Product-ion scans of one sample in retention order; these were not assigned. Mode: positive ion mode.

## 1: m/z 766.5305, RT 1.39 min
|| mz || RA ||
|| 184.0731 || 24 ||
|| 291.2323 || 3 ||
|| 520.3388 || 2 ||
|| 570.3541 || 19 ||
|| 572.1835 || 2 ||
|| 572.3366 || 78 ||
|| 749.5027 || 10 ||
|| 766.5320 || 100 ||

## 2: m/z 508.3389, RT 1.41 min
|| mz || RA ||
|| 184.0734 || 9 ||
|| 212.2368 || 2 ||
|| 332.3320 || 25 ||
|| 337.2748 || 32 ||
|| 434.2592 || 4 ||
|| 460.2849 || 6 ||
|| 478.3117 || 100 ||
|| 490.3282 || 4 ||
|| 508.3395 || 28 ||

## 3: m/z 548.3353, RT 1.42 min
|| mz || RA ||
|| 184.0734 || 32 ||
|| 185.0801 || 4 ||
|| 293.2290 || 3 ||
|| 330.2835 || 4 ||
|| 387.2920 || 32 ||
|| 389.2698 || 59 ||
|| 478.2920 || 7 ||
|| 478.3216 || 10 ||
|| 483.2479 || 44 ||
|| 508.3426 || 6 ||
|| 525.3927 || 5 ||
|| 528.3106 || 26 ||
|| 530.2302 || 9 ||
|| 530.2925 || 45 ||
|| 531.3879 || 7 ||
|| 542.3212 || 100 ||
|| 542.4213 || 10 ||
|| 548.3306 || 18 ||

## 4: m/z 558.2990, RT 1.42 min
|| mz || RA ||
|| 184.0726 || 26 ||
|| 186.0769 || 4 ||
|| 387.2887 || 23 ||
|| 389.2679 || 26 ||
|| 478.3200 || 4 ||
|| 483.2478 || 31 ||
|| 499.2195 || 19 ||
|| 528.3155 || 10 ||
|| 530.2349 || 6 ||
|| 530.2881 || 40 ||
|| 530.3654 || 4 ||
|| 531.3755 || 5 ||
|| 542.3221 || 58 ||
|| 542.4219 || 5 ||
|| 548.3107 || 7 ||
|| 548.3429 || 28 ||
|| 548.3971 || 11 ||
|| 558.2949 || 100 ||

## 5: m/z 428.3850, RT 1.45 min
|| mz || RA ||
|| 59.0629 || 100 ||
|| 136.0625 || 18 ||
|| 184.0778 || 2 ||
|| 267.1628 || 29 ||
|| 271.1547 || 3 ||
|| 285.1514 || 3 ||
|| 285.1759 || 31 ||
|| 303.1831 || 16 ||
|| 308.1956 || 5 ||
|| 327.1822 || 19 ||
|| 345.1972 || 6 ||
|| 348.0703 || 3 ||
|| 393.3396 || 7 ||
|| 410.1985 || 7 ||
|| 428.3836 || 58 ||

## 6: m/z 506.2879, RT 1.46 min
|| mz || RA ||
|| 184.0726 || 74 ||
|| 365.2680 || 14 ||
|| 478.3270 || 8 ||
|| 496.3393 || 100 ||
|| 506.2841 || 5 ||

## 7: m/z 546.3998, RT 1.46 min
|| mz || RA ||
|| 133.0851 || 2 ||
|| 165.0901 || 3 ||
|| 177.1109 || 3 ||
|| 184.0724 || 71 ||
|| 209.1170 || 2 ||
|| 247.2061 || 5 ||
|| 291.2309 || 9 ||
|| 335.2585 || 3 ||
|| 359.2081 || 2 ||
|| 365.2684 || 13 ||
|| 403.2324 || 11 ||
|| 478.3311 || 2 ||
|| 496.3394 || 29 ||
|| 506.2855 || 5 ||
|| 528.3445 || 4 ||
|| 529.3745 || 45 ||
|| 546.3987 || 100 ||

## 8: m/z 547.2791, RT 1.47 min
|| mz || RA ||
|| 59.0630 || 5 ||
|| 177.1129 || 4 ||
|| 184.0728 || 100 ||
|| 185.0757 || 15 ||
|| 247.2033 || 9 ||
|| 291.2323 || 12 ||
|| 292.2371 || 5 ||
|| 365.2663 || 4 ||
|| 403.2329 || 17 ||
|| 404.2414 || 3 ||
|| 427.0138 || 4 ||
|| 445.0231 || 4 ||
|| 487.0366 || 5 ||
|| 496.3398 || 13 ||
|| 528.3439 || 7 ||
|| 529.3748 || 72 ||
|| 530.3755 || 34 ||
|| 547.2799 || 16 ||

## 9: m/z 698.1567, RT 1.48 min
|| mz || RA ||
|| 184.0720 || 11 ||
|| 498.1424 || 3 ||
|| 521.1390 || 14 ||
|| 529.3685 || 3 ||
|| 530.3749 || 5 ||
|| 546.3580 || 8 ||
|| 546.4030 || 7 ||
|| 547.2887 || 3 ||
|| 547.3589 || 10 ||
|| 547.4001 || 11 ||
|| 594.1650 || 10 ||
|| 612.1791 || 5 ||
|| 626.1569 || 6 ||
|| 638.1566 || 31 ||
|| 656.1669 || 100 ||
|| 666.4284 || 49 ||

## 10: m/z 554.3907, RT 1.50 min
|| mz || RA ||
|| 184.0732 || 68 ||
|| 313.2728 || 11 ||
|| 400.3405 || 4 ||
|| 413.2676 || 24 ||
|| 459.2517 || 23 ||
|| 475.2255 || 25 ||
|| 478.2702 || 3 ||
|| 485.3424 || 9 ||
|| 496.3404 || 100 ||
|| 502.2988 || 3 ||
|| 502.3708 || 16 ||
|| 518.3216 || 71 ||
|| 534.2131 || 2 ||
|| 534.2967 || 85 ||
|| 534.3613 || 3 ||
|| 554.3970 || 9 ||

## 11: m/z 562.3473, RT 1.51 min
|| mz || RA ||
|| 184.0729 || 95 ||
|| 313.2723 || 4 ||
|| 413.2719 || 23 ||
|| 459.2468 || 7 ||
|| 461.1891 || 4 ||
|| 475.2172 || 6 ||
|| 478.3349 || 3 ||
|| 485.3438 || 7 ||
|| 496.3409 || 100 ||
|| 502.3857 || 5 ||
|| 518.3247 || 30 ||
|| 534.2966 || 38 ||
|| 534.3467 || 5 ||
|| 554.2908 || 20 ||
|| 554.3878 || 16 ||
|| 554.4119 || 4 ||
|| 554.4497 || 4 ||
|| 562.3522 || 92 ||

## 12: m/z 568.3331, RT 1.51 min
|| mz || RA ||
|| 184.0732 || 42 ||
|| 413.2665 || 8 ||
|| 421.2966 || 4 ||
|| 459.2523 || 4 ||
|| 461.1899 || 4 ||
|| 475.2375 || 3 ||
|| 478.3282 || 5 ||
|| 496.3404 || 49 ||
|| 502.3763 || 5 ||
|| 504.3502 || 6 ||
|| 509.2848 || 3 ||
|| 518.3270 || 15 ||
|| 534.2982 || 17 ||
|| 554.3193 || 4 ||
|| 554.3901 || 9 ||
|| 554.4854 || 4 ||
|| 562.3509 || 100 ||
|| 568.3376 || 51 ||

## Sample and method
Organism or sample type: Rattus norvegicus
Preparation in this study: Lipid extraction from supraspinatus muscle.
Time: 30 days after surgery
Health: rotator cuff tear
Material: supraspinatus muscle
Setting: left shoulder
Study: Metabolomics Workbench ST000666 - GNPS - Rat Rotator Cuff Lipidomics
Tags: Metabolomics Workbench, ST000666, MS analysis
